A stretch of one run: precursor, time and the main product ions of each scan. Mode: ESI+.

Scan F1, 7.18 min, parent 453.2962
(453.295, 100), (450.287, 7),
(450.789, 4), (133.084, 4),
(385.176, 4), (89.059, 3),
(451.285, 3), (177.112, 3),
(275.113, 2), (331.162, 2)

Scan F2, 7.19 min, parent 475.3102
(475.310, 100), (473.349, 65),
(472.304, 4), (133.085, 3),
(89.059, 3)

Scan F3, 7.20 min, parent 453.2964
(453.296, 100), (450.289, 5),
(353.197, 2), (450.788, 2),
(451.283, 2), (371.209, 2),
(133.085, 2), (385.180, 1)

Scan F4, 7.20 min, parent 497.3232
(497.323, 100), (494.319, 4),
(494.816, 3), (89.061, 2),
(495.315, 1), (397.169, 1),
(133.086, 1), (80.054, 1)

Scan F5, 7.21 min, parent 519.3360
(519.336, 100), (517.372, 12),
(133.086, 2), (516.323, 2),
(516.840, 1), (89.061, 1),
(177.114, 1), (517.284, 1)

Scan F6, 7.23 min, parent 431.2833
(431.283, 100), (429.322, 34),
(428.773, 7), (429.274, 5),
(428.276, 5), (89.059, 5),
(321.121, 3), (177.116, 3),
(189.044, 3), (303.154, 3),
(429.775, 3), (133.084, 3)

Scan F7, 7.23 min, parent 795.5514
(795.552, 100)

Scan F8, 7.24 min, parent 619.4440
(619.444, 100), (540.011, 17),
(477.991, 7), (558.019, 5),
(393.973, 3), (475.996, 3),
(455.991, 3), (415.976, 2),
(413.980, 2), (331.957, 2),
(541.011, 1), (351.964, 1),
(457.982, 1), (617.430, 1),
(289.944, 1), (395.966, 1),
(353.955, 1), (125.990, 1),
(269.940, 1), (559.026, 1),
(329.961, 1), (371.972, 1),
(391.981, 1), (311.949, 1),
(352.947, 1), (291.939, 1),
(478.985, 1)

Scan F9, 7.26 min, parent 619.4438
(619.444, 100), (540.010, 9),
(477.992, 3), (558.019, 3),
(455.991, 2), (475.997, 2),
(393.974, 2), (331.955, 1),
(413.980, 1), (415.974, 1),
(541.012, 1), (351.964, 1),
(289.946, 1), (457.989, 1)

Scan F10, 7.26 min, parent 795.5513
(795.551, 100), (795.352, 1)

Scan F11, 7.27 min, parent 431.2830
(431.282, 100), (429.321, 46),
(428.266, 9), (428.772, 7),
(73.029, 5), (121.102, 4),
(133.087, 4), (277.095, 3)

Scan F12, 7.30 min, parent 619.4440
(619.444, 100), (540.010, 6),
(477.993, 2), (558.023, 2),
(475.996, 1), (455.989, 1),
(393.973, 1), (413.977, 1),
(415.977, 1), (331.957, 1),
(541.016, 1)

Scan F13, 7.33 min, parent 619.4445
(619.444, 100), (540.010, 4),
(477.995, 2), (558.020, 2),
(475.998, 1), (393.974, 1),
(455.991, 1), (413.981, 1)

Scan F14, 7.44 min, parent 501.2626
(501.262, 100), (215.045, 29),
(445.197, 24), (371.125, 14),
(399.194, 7), (446.208, 7),
(427.187, 6), (401.212, 5),
(389.135, 5), (345.149, 4),
(327.140, 4), (400.196, 4),
(499.365, 4), (158.982, 4),
(343.130, 4), (271.074, 3),
(315.061, 2), (499.288, 2),
(297.047, 2), (233.056, 2),
(289.081, 2), (402.214, 2),
(428.191, 1), (498.825, 1),
(216.049, 1), (287.073, 1),
(253.134, 1), (372.131, 1)

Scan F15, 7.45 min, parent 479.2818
(219.006, 100), (137.000, 49),
(477.323, 21), (191.010, 16),
(200.995, 11), (220.010, 9),
(237.015, 8), (275.067, 7),
(293.080, 6), (173.000, 6),
(147.021, 5), (193.063, 4),
(349.144, 3)

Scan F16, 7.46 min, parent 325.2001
(325.200, 100), (269.135, 11),
(270.139, 2)

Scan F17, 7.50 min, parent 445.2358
(445.235, 100), (443.337, 73),
(389.172, 44), (315.099, 35),
(179.068, 33), (259.035, 28),
(333.109, 20), (390.175, 9),
(371.162, 9), (343.166, 9),
(287.103, 8), (159.019, 6),
(316.101, 6), (277.045, 5),
(177.029, 4), (260.039, 3),
(345.181, 3), (180.071, 3),
(231.040, 3), (334.112, 3),
(289.118, 3)

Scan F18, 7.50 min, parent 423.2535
(180.990, 100), (162.979, 34),
(134.984, 23), (152.995, 18),
(237.052, 5), (181.994, 4),
(199.000, 4)

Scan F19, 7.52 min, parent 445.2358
(445.235, 100), (443.337, 60),
(389.172, 48), (315.098, 42),
(179.068, 42), (259.035, 35),
(333.109, 23), (343.166, 12),
(287.103, 10), (159.018, 9),
(371.162, 9), (390.176, 8),
(177.029, 6), (316.102, 5),
(231.040, 5), (345.182, 4),
(180.072, 4), (277.046, 4),
(260.038, 3), (289.118, 3),
(334.113, 3), (233.092, 3),
(344.170, 2), (202.973, 2)

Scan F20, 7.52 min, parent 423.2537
(180.990, 100), (162.979, 37),
(134.984, 24), (152.995, 21),
(181.994, 4), (237.053, 4),
(199.001, 4)

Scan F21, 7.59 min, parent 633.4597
(633.459, 100), (631.446, 10)

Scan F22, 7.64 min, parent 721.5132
(721.512, 100), (719.483, 3),
(149.058, 2)

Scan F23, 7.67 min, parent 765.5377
(765.541, 100), (451.272, 8),
(227.126, 5), (763.428, 5)

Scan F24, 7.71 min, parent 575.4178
(575.417, 100), (397.348, 37),
(398.351, 9), (399.355, 2),
(573.375, 1), (379.334, 1),
(209.132, 1)

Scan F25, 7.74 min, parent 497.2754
(497.276, 100), (441.213, 13),
(367.138, 5), (395.210, 4),
(442.217, 4), (367.213, 3),
(285.175, 3), (368.138, 2),
(494.323, 2), (267.162, 2),
(295.152, 2), (453.334, 2),
(443.214, 1), (80.948, 1)

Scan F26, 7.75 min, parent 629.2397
(629.242, 100), (409.131, 36),
(261.110, 34), (410.134, 9),
(507.205, 9), (508.206, 8),
(163.073, 7), (262.116, 5),
(177.116, 4), (385.165, 4)

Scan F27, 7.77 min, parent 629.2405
(629.242, 100), (261.110, 39),
(409.129, 34), (507.202, 15),
(410.132, 12), (287.093, 6),
(626.344, 5), (383.904, 4),
(411.138, 4), (262.119, 3),
(508.214, 3), (172.044, 3)

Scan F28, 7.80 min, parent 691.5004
(691.500, 100), (670.042, 4),
(689.495, 4), (287.162, 3)

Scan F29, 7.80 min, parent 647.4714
(647.472, 100), (518.457, 4),
(337.107, 4)

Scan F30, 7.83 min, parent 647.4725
(647.475, 100), (645.401, 4),
(645.456, 4), (337.103, 4),
(531.260, 3), (125.059, 2)

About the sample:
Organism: Homo sapiens
MS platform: maXis
Method: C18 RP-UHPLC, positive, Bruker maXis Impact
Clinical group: pregnant
Treatment: before probiotic supplement
Material: vaginal swab
Project: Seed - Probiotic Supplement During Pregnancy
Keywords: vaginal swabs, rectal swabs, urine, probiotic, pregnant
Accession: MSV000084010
